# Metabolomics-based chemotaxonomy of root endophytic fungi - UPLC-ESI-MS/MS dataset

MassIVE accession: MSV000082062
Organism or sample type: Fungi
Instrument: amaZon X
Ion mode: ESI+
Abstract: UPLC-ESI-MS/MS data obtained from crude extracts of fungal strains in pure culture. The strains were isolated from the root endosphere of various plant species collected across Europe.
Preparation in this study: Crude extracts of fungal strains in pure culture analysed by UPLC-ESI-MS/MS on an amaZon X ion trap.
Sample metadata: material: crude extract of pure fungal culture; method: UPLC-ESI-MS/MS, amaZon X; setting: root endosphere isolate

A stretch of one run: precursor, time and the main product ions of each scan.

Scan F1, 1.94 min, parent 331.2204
133.138	5
187.147	6
189.132	15
201.118	4
211.025	4
221.065	4
277.105	4
295.094	23
311.158	6
313.225	100
314.194	21

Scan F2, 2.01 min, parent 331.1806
185.081	5
187.147	6
189.089	5
191.119	9
201.228	5
221.055	5
223.124	7
249.023	7
277.254	7
293.163	4
295.140	40
311.268	6
313.169	100
313.364	9
314.174	17

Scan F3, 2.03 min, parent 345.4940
109.077	17
161.090	13
187.133	15
189.138	21
191.116	34
235.034	11
253.101	23
267.132	16
277.239	26
285.137	11
289.089	12
295.179	75
296.144	26
299.221	10
313.111	55
316.949	14
327.182	100
328.143	31

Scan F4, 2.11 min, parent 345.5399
169.045	10
181.042	12
189.137	20
191.122	26
192.182	14
199.107	10
235.051	16
237.145	13
253.142	12
267.242	12
277.184	16
285.175	12
295.137	94
296.162	18
313.166	52
314.165	14
327.205	100
328.180	21

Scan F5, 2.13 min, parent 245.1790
120.083	99
130.084	10
131.090	17
144.000	21
145.104	12
172.186	13
182.866	17
185.135	13
186.111	66
187.217	28
198.081	34
199.991	9
217.066	100
225.866	8
227.116	17
228.030	11
228.990	15
242.818	11

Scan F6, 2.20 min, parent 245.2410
115.959	14
133.116	8
152.004	11
153.990	17
156.082	14
159.147	10
171.025	8
183.991	12
186.199	92
197.084	33
199.176	9
199.980	25
201.178	9
209.159	19
217.051	100
226.168	13
227.135	59
228.116	9

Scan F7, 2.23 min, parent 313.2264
113.068	29
123.038	32
137.033	46
172.180	26
177.137	61
184.991	26
191.086	32
205.022	25
219.160	37
229.116	30
238.022	33
252.180	38
257.202	62
294.038	29
295.186	100
295.990	33
296.305	36
300.991	28

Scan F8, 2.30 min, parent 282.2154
121.113	17
135.178	12
139.166	14
148.071	10
149.117	19
163.142	20
180.003	77
181.093	11
181.930	10
191.072	16
212.087	13
234.052	10
246.107	11
247.203	96
258.021	18
263.125	24
263.317	10
265.217	100

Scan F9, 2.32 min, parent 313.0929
109.104	30
137.116	22
176.084	17
188.959	14
191.039	21
215.147	15
237.218	44
253.035	26
267.023	17
267.969	17
268.272	15
269.186	21
276.307	15
277.053	17
284.053	25
292.996	64
295.104	100
297.198	18

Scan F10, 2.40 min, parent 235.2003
119.053	18
131.050	27
133.088	38
138.997	27
150.956	23
157.061	25
159.072	100
173.059	15
175.028	49
176.030	33
179.070	18
184.992	27
189.054	61
191.138	75
203.054	41
205.097	22
207.038	36
217.049	43

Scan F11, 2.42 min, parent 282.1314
107.110	10
111.116	16
135.114	27
139.043	9
149.144	12
153.085	13
162.935	15
165.175	12
180.064	32
181.031	10
182.092	10
183.051	11
245.228	26
247.212	100
248.090	11
263.172	17
263.973	17
265.195	81

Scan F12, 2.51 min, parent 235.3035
119.099	20
131.078	33
133.099	32
139.088	25
147.073	38
157.042	18
159.101	100
165.121	34
175.069	61
176.086	48
189.051	43
191.148	100
202.032	24
203.058	80
207.041	27
216.028	22
217.100	25
218.777	21
